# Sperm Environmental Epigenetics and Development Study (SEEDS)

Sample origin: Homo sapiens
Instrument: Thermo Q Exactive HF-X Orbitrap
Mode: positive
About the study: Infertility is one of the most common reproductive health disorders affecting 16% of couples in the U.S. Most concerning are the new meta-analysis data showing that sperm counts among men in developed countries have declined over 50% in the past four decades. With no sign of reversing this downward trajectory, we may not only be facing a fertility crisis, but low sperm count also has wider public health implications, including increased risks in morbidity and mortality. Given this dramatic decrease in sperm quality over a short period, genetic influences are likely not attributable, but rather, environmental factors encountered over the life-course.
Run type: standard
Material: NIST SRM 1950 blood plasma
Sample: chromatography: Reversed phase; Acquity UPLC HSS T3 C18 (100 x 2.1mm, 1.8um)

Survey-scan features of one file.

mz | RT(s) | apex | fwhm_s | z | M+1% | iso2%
113.023 | 312 | 1.7e5 | 14 | - | - | -
174.128 | 312 | 1.7e5 | 51 | - | - | -
141.066 | 312 | 1.5e5 | 34 | - | - | -
255.970 | 312 | 1.5e5 | 26 | - | - | -
161.012 | 313 | 3.6e6 | 194 | - | - | -
130.159 | 313 | 1.5e6 | 20 | - | - | -
116.984 | 313 | 1.2e6 | 32 | - | - | -
158.097 | 313 | 4.8e5 | 32 | - | - | -
151.073 | 313 | 4.8e5 | 58 | - | - | -
108.959 | 313 | 1.9e5 | 39 | - | - | -
172.037 | 313 | 1.4e5 | 15 | - | - | -
175.034 | 315 | 7.0e6 | 8 | - | - | -
124.073 | 315 | 1.2e6 | 43 | - | - | -
188.071 | 315 | 8.5e5 | 6 | - | - | -
233.070 | 315 | 5.1e5 | 8 | - | - | -
126.055 | 315 | 4.8e5 | 30 | - | - | -
265.022 | 315 | 2.8e5 | 9 | - | - | -
118.125 | 315 | 2.1e5 | 78 | - | - | -
155.070 | 315 | 2.0e5 | 69 | - | - | -
163.981 | 315 | 1.8e5 | 36 | - | - | -
112.039 | 315 | 1.6e5 | 70 | - | - | -
125.039 | 316 | 5.2e6 | 14 | - | - | -
127.039 | 316 | 1.5e6 | 23 | - | - | -
152.008 | 316 | 1.9e5 | 17 | - | - | -
134.118 | 318 | 1.0e7 | 8 | - | - | -
73.065 | 318 | 7.9e6 | 8 | - | - | -
141.091 | 318 | 3.8e5 | 68 | - | - | -
143.070 | 318 | 1.9e5 | 26 | - | - | -
166.985 | 319 | 8.4e6 | 40 | - | - | -
145.050 | 319 | 9.2e5 | 12 | - | - | -
162.016 | 319 | 1.6e5 | 87 | - | - | -
162.991 | 321 | 3.2e6 | 431 | - | - | -
149.009 | 321 | 3.1e5 | 24 | - | - | -
183.027 | 321 | 1.6e5 | 15 | - | - | -
369.352 | 321 | 1.5e5 | 29 | - | - | -
186.012 | 321 | 1.4e5 | 23 | - | - | -
73.065 | 324 | 7.6e6 | 6 | - | - | -
182.079 | 324 | 2.4e5 | 22 | - | - | -
213.073 | 324 | 1.4e5 | 12 | - | - | -
126.055 | 326 | 4.6e5 | 29 | - | - | -
172.993 | 326 | 1.6e5 | 23 | - | - | -
95.049 | 327 | 8.6e5 | 6 | - | - | -
109.065 | 327 | 8.1e5 | 6 | - | - | -
99.055 | 327 | 1.5e5 | 89 | - | - | -
141.055 | 329 | 1.3e5 | 11 | - | - | -
101.107 | 329 | 1.3e5 | 15 | - | - | -
134.118 | 330 | 1.0e7 | 23 | - | - | -
150.969 | 330 | 7.5e6 | 34 | - | - | -
288.181 | 330 | 9.0e5 | 6 | - | - | -
183.099 | 330 | 7.6e5 | 14 | - | - | -
191.068 | 330 | 1.8e5 | 20 | - | - | -
173.033 | 330 | 1.7e5 | 38 | - | - | -
308.936 | 330 | 1.6e5 | 8 | - | - | -
137.001 | 330 | 1.4e5 | 46 | - | - | -
166.985 | 332 | 9.1e6 | 12 | - | - | -
149.023 | 332 | 1.7e6 | 557 | - | - | -
207.063 | 332 | 6.2e5 | 8 | - | - | -
174.992 | 332 | 3.9e5 | 23 | - | - | -
181.050 | 332 | 3.9e5 | 37 | - | - | -
137.058 | 332 | 2.6e5 | 220 | - | - | -
189.016 | 332 | 2.6e5 | 13 | - | - | -
171.979 | 332 | 1.7e5 | 23 | - | - | -
133.105 | 335 | 1.5e5 | 23 | - | - | -
186.982 | 335 | 1.3e5 | 16 | - | - | -
142.050 | 335 | 1.2e5 | 19 | - | - | -
175.034 | 336 | 8.6e6 | 6 | - | - | -
249.042 | 336 | 1.3e6 | 6 | - | - | -
248.034 | 336 | 1.1e6 | 6 | - | - | -
145.050 | 336 | 8.9e5 | 129 | - | - | -
141.090 | 336 | 3.2e5 | 20 | - | - | -
75.100 | 336 | 1.2e5 | 8 | - | - | -
186.076 | 336 | 1.2e5 | 12 | - | - | -
142.950 | 336 | 1.2e5 | 20 | - | - | -
118.979 | 338 | 1.2e7 | 19 | - | - | -
197.079 | 338 | 1.4e6 | 74 | - | - | -
143.034 | 338 | 6.1e5 | 36 | - | - | -
121.989 | 338 | 3.1e5 | 500 | - | - | -
156.100 | 338 | 2.3e5 | 395 | - | - | -
221.079 | 338 | 2.0e5 | 31 | - | - | -
113.023 | 338 | 1.6e5 | 25 | - | - | -
227.089 | 338 | 1.6e5 | 26 | - | - | -
145.086 | 338 | 1.4e5 | 11 | - | - | -
123.044 | 340 | 9.1e5 | 92 | - | - | -
125.060 | 340 | 4.9e5 | 26 | - | - | -
143.070 | 340 | 2.4e5 | 26 | - | - | -
201.110 | 340 | 2.2e5 | 19 | - | - | -
201.073 | 340 | 1.4e5 | 9 | - | - | -
137.961 | 340 | 1.4e5 | 16 | - | - | -
182.995 | 340 | 1.3e5 | 17 | - | - | -
130.050 | 341 | 3.9e6 | 6 | - | - | -
129.066 | 341 | 4.7e5 | 6 | - | - | -
136.076 | 341 | 4.4e5 | 9 | - | - | -
117.102 | 341 | 1.4e5 | 19 | - | - | -
169.047 | 343 | 1.4e6 | 6 | - | - | -
225.073 | 343 | 2.4e5 | 59 | - | - | -
654.882 | 343 | 1.6e5 | 14 | - | - | -
71.049 | 343 | 1.3e5 | 9 | - | - | -
105.935 | 346 | 1.5e5 | 12 | - | - | -
171.101 | 346 | 1.1e5 | 6 | - | - | -
166.985 | 347 | 9.9e6 | 11 | - | - | -
116.144 | 347 | 1.8e5 | 19 | - | - | -
136.112 | 347 | 1.6e5 | 14 | - | - | -
235.094 | 349 | 7.6e5 | 17 | - | - | -
154.049 | 349 | 5.3e5 | 11 | - | - | -
161.973 | 349 | 1.3e5 | 22 | - | - | -
255.970 | 349 | 1.2e5 | 9 | - | - | -
141.066 | 350 | 1.6e5 | 23 | - | - | -
207.099 | 350 | 1.5e5 | 11 | - | - | -
146.060 | 350 | 1.5e5 | 22 | - | - | -
134.118 | 352 | 1.0e7 | 6 | - | - | -
197.129 | 352 | 4.1e6 | 5 | - | - | -
174.991 | 352 | 3.4e5 | 8 | - | - | -
140.071 | 352 | 1.8e5 | 11 | - | - | -
213.001 | 352 | 1.6e5 | 9 | - | - | -
178.036 | 352 | 1.3e5 | 11 | - | - | -
186.991 | 352 | 1.2e5 | 9 | - | - | -
305.157 | 353 | 6.9e6 | 6 | - | - | -
141.091 | 353 | 2.5e5 | 19 | - | - | -
160.983 | 353 | 1.3e5 | 16 | - | - | -
99.081 | 355 | 9.1e6 | 34 | - | - | -
73.065 | 355 | 8.1e6 | 75 | - | - | -
125.039 | 355 | 5.5e6 | 34 | - | - | -
83.022 | 355 | 4.8e6 | 241 | - | - | -
149.016 | 355 | 4.2e5 | 35 | - | - | -
163.981 | 355 | 2.3e5 | 42 | - | - | -
173.033 | 355 | 2.2e5 | 36 | - | - | -
184.973 | 355 | 1.4e5 | 26 | - | - | -
170.021 | 357 | 1.8e6 | 9 | - | - | -
148.039 | 357 | 6.7e5 | 11 | - | - | -
126.055 | 357 | 4.2e5 | 19 | - | - | -
142.086 | 357 | 1.6e5 | 14 | - | - | -
207.063 | 357 | 1.5e5 | 17 | - | - | -
174.992 | 358 | 3.2e5 | 49 | - | - | -
113.023 | 358 | 1.6e5 | 26 | - | - | -
136.990 | 360 | 6.9e6 | 62 | - | - | -
251.006 | 360 | 4.0e5 | 318 | - | - | -
75.100 | 360 | 1.7e5 | 31 | - | - | -
155.068 | 361 | 3.3e6 | 6 | - | - | -
115.076 | 361 | 1.6e6 | 6 | - | - | -
126.028 | 361 | 2.5e5 | 284 | - | - | -
183.027 | 361 | 1.6e5 | 44 | - | - | -
116.948 | 361 | 1.6e5 | 9 | - | - | -
239.125 | 361 | 1.4e5 | 11 | - | - | -
162.113 | 361 | 1.3e5 | 14 | - | - | -
189.044 | 361 | 1.3e5 | 26 | - | - | -
141.091 | 363 | 2.9e5 | 58 | - | - | -
92.042 | 363 | 2.7e5 | 407 | - | - | -
414.270 | 363 | 2.2e5 | 112 | - | - | -
215.053 | 363 | 1.8e5 | 55 | - | - | -
87.081 | 364 | 6.8e6 | 74 | - | - | -
118.086 | 364 | 5.3e6 | 557 | - | - | -
221.079 | 364 | 2.3e5 | 51 | - | - | -
160.133 | 364 | 1.6e5 | 19 | - | - | -
112.076 | 364 | 1.4e5 | 37 | - | - | -
115.050 | 364 | 1.2e5 | 17 | - | - | -
134.118 | 366 | 1.1e7 | 17 | - | - | -
127.035 | 366 | 5.2e6 | 62 | - | - | -
195.099 | 366 | 2.0e6 | 19 | 1 | 10 | -
201.110 | 366 | 1.6e6 | 5 | - | - | -
183.063 | 366 | 1.3e6 | 14 | - | - | -
157.086 | 366 | 2.7e5 | 57 | - | - | -
241.068 | 366 | 2.2e5 | 8 | - | - | -
139.070 | 366 | 2.2e5 | 73 | - | - | -
155.070 | 366 | 1.9e5 | 38 | - | - | -
192.973 | 366 | 1.5e5 | 8 | - | - | -
113.096 | 366 | 1.5e5 | 9 | - | - | -
169.086 | 368 | 5.1e5 | 31 | - | - | -
233.043 | 368 | 1.6e5 | 28 | - | - | -
123.055 | 368 | 1.5e5 | 20 | - | - | -
128.082 | 368 | 1.3e5 | 17 | - | - | -
191.068 | 369 | 1.8e6 | 17 | - | - | -
213.110 | 369 | 6.9e5 | 12 | - | - | -
255.970 | 369 | 1.4e5 | 9 | - | - | -
107.028 | 369 | 1.4e5 | 39 | - | - | -
122.060 | 372 | 4.0e5 | 11 | - | - | -
116.985 | 374 | 8.2e5 | 19 | - | - | -
164.981 | 375 | 6.6e5 | 23 | - | - | -
137.993 | 375 | 2.1e5 | 110 | - | - | -
297.046 | 375 | 1.5e5 | 14 | - | - | -
193.084 | 377 | 6.0e6 | 20 | 1 | 8 | -
111.081 | 377 | 7.3e5 | 23 | - | - | -
183.026 | 377 | 2.4e5 | 55 | - | - | -
134.118 | 378 | 1.1e7 | 18 | - | - | -
102.970 | 378 | 3.6e6 | 47 | - | - | -
554.680 | 378 | 4.7e5 | 11 | - | - | -
554.480 | 378 | 2.7e5 | 15 | - | - | -
163.981 | 378 | 1.8e5 | 31 | - | - | -
146.060 | 378 | 1.7e5 | 14 | - | - | -
308.936 | 378 | 1.5e5 | 34 | - | - | -
71.049 | 378 | 1.4e5 | 8 | - | - | -
154.123 | 378 | 1.3e5 | 15 | - | - | -
126.055 | 380 | 4.3e5 | 14 | - | - | -
693.098 | 380 | 3.0e5 | 14 | - | - | -
139.076 | 380 | 2.5e5 | 55 | - | - | -
173.033 | 380 | 1.9e5 | 37 | - | - | -
135.044 | 381 | 1.2e6 | 15 | - | - | -
157.026 | 381 | 4.1e5 | 20 | - | - | -
116.948 | 381 | 1.9e5 | 24 | - | - | -
209.079 | 384 | 1.5e6 | 12 | - | - | -
144.992 | 384 | 6.5e5 | 647 | - | - | -
